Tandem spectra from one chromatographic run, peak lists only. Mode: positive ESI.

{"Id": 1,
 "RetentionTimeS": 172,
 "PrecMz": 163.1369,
 "peaks": [[89.0600, 71], [101.0969, 158], [105.0325, 177], [107.0702, 1000], [108.0719, 90], [109.0737, 55], [119.0555, 65], [123.0794, 41], [128.0624, 68], [130.0486, 68], [135.1151, 52], [138.0243, 63], [139.9795, 52], [142.9665, 63], [145.0112, 55], [145.9298, 65], [161.0962, 57], [163.1335, 123]]}

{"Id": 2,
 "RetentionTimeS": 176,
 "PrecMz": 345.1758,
 "peaks": [[103.0539, 37], [105.0340, 72], [106.0353, 44], [137.0583, 26], [159.1111, 22], [163.0754, 202], [164.0789, 40], [185.1147, 1000], [186.1166, 109], [191.0320, 27], [243.0499, 21], [266.1477, 21], [301.0998, 23], [327.1596, 24], [343.0811, 33]]}

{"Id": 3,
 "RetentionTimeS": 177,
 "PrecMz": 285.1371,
 "peaks": [[106.0639, 711], [107.0833, 579], [119.0296, 631], [133.1003, 658], [139.1104, 579], [145.9898, 553], [165.0828, 763], [168.0596, 631], [176.1182, 658], [190.1137, 553], [192.0101, 631], [192.0625, 553], [206.1506, 763], [225.1193, 684], [226.1617, 763], [229.0957, 658], [239.9691, 605], [243.2330, 553], [246.1441, 711], [247.0940, 553], [250.0779, 737], [251.1309, 921], [254.0872, 553], [255.0898, 579], [261.1016, 631], [269.1443, 1000], [270.1591, 658], [283.0255, 711]]}

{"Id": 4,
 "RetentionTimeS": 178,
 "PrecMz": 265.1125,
 "peaks": [[103.0448, 169], [115.0546, 353], [117.0711, 235], [127.0479, 169], [128.0617, 368], [139.0471, 191], [145.0647, 294], [147.0434, 478], [168.9967, 198], [171.0969, 316], [173.0578, 743], [175.1152, 177], [182.1092, 493], [190.0628, 441], [191.0634, 169], [205.0848, 1000], [207.8184, 206], [209.1127, 404], [217.0864, 287], [222.1518, 177], [223.1398, 169], [227.1311, 478], [228.1315, 198], [229.0897, 169], [229.1389, 169], [245.1360, 279], [247.0887, 302], [249.1387, 177]]}

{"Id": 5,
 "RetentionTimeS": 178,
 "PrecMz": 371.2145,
 "peaks": [[103.0387, 88], [105.0685, 141], [107.0862, 82], [109.1059, 88], [115.0550, 137], [121.1025, 121], [123.0777, 170], [129.0663, 85], [133.1012, 1000], [134.1052, 173], [137.0948, 382], [149.1328, 268], [173.1289, 85], [191.1418, 399], [192.1441, 229], [205.1555, 85], [209.1547, 235], [210.1580, 82], [213.0797, 82], [236.0823, 85], [236.1414, 131], [243.0623, 88], [248.0852, 88], [292.1396, 91], [327.1607, 95], [348.1678, 95], [353.2280, 88], [369.2188, 248]]}

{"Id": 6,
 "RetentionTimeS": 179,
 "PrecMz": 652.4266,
 "peaks": [[103.0528, 128], [120.0775, 118], [133.0866, 207], [139.0330, 113], [173.0584, 128], [202.0797, 113], [205.0957, 113], [225.0269, 133], [283.1727, 128], [309.1749, 153], [309.2073, 207], [337.1028, 699], [338.1090, 118], [343.1031, 113], [376.6581, 113], [376.7199, 148], [397.2439, 172], [451.7541, 113], [474.2056, 113], [493.6830, 113], [525.2667, 138], [526.4841, 113], [541.6848, 163], [590.7892, 123], [592.3488, 113], [635.3834, 1000], [636.3826, 261], [637.3920, 296]]}

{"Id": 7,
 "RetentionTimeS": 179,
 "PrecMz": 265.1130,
 "peaks": [[115.0568, 139], [117.0689, 136], [125.0611, 79], [128.0580, 85], [130.8912, 85], [145.0635, 265], [147.0427, 132], [155.0597, 151], [160.0555, 79], [167.0671, 126], [172.9982, 85], [173.0605, 637], [174.0609, 126], [178.1357, 85], [179.0897, 82], [190.0626, 205], [191.0689, 110], [203.0692, 126], [205.0858, 1000], [206.0857, 98], [209.1184, 110], [217.0861, 221], [218.1130, 82], [223.0934, 88], [225.9315, 88], [235.0660, 101], [247.0954, 82], [249.1494, 123]]}

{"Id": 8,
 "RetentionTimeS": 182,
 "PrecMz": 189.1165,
 "peaks": [[84.0728, 64], [97.0685, 88], [97.1006, 319], [103.0441, 61], [107.0844, 307], [125.0321, 79], [125.0959, 1000], [126.1023, 190], [129.0462, 61], [131.0094, 56], [133.1047, 67], [135.0831, 88], [137.9915, 58], [143.1040, 64], [144.1010, 73], [144.9680, 99], [149.0592, 70], [152.1116, 67], [153.0909, 167], [154.0996, 61], [158.0767, 58], [171.1004, 415], [172.1010, 126], [175.0493, 58], [177.0967, 64]]}

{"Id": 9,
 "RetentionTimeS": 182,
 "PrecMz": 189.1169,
 "peaks": [[97.1016, 203], [97.9895, 28], [98.1041, 40], [99.0473, 26], [107.0855, 115], [108.0852, 24], [109.1017, 44], [111.0828, 26], [125.0956, 1000], [126.0999, 98], [127.1062, 24], [130.0190, 23], [135.0816, 67], [140.0099, 25], [143.1073, 105], [144.1146, 23], [145.9320, 22], [151.0809, 23], [153.0917, 123], [154.0922, 22], [155.0588, 22], [160.0856, 23], [167.9950, 25], [171.1016, 673], [172.1049, 71], [176.0530, 23], [187.1260, 22], [189.1130, 317]]}

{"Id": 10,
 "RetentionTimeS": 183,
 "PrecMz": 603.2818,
 "peaks": [[153.0213, 34], [181.0495, 24], [189.0448, 25], [191.0368, 22], [209.0487, 185], [210.0527, 32], [227.0596, 276], [228.0635, 40], [229.0627, 33], [245.0699, 302], [246.0724, 26], [263.0774, 105], [365.1314, 22], [383.1610, 23], [395.2060, 20], [415.1638, 1000], [416.1691, 259], [417.1621, 91], [433.1777, 22], [553.5448, 27]]}

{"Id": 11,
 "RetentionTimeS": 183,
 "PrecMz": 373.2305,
 "peaks": [[109.0643, 58], [109.1003, 299], [117.0678, 84], [119.0846, 72], [123.1198, 54], [130.0598, 50], [133.1035, 124], [135.1174, 270], [137.0949, 82], [145.0494, 86], [149.0598, 62], [151.1201, 62], [153.0892, 54], [175.1481, 194], [176.1470, 54], [177.1734, 52], [184.0461, 52], [185.1139, 228], [189.1154, 66], [193.1588, 289], [199.0917, 52], [209.1534, 76], [211.0915, 50], [211.1681, 1000], [212.1711, 192], [242.1391, 56], [261.0371, 54], [371.1680, 50]]}

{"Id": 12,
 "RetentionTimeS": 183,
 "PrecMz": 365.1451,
 "peaks": [[93.0710, 293], [161.1364, 280], [165.1337, 293], [166.0728, 280], [185.1169, 293], [189.1250, 341], [193.0887, 280], [202.0937, 329], [215.1511, 293], [215.1819, 439], [230.1349, 280], [231.1405, 293], [232.1089, 293], [234.1851, 305], [234.2048, 366], [235.1085, 280], [251.2037, 1000], [252.1985, 731], [281.2242, 427], [289.1731, 353], [308.2215, 585], [309.2215, 500], [326.2364, 744], [327.2397, 439], [328.1898, 353], [328.2386, 427], [362.6942, 549], [363.1735, 427]]}

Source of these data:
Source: Homo sapiens
Mass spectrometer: maXis
Preparation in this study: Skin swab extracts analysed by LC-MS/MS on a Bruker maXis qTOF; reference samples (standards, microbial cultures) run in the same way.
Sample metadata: material: skin swab
Dataset: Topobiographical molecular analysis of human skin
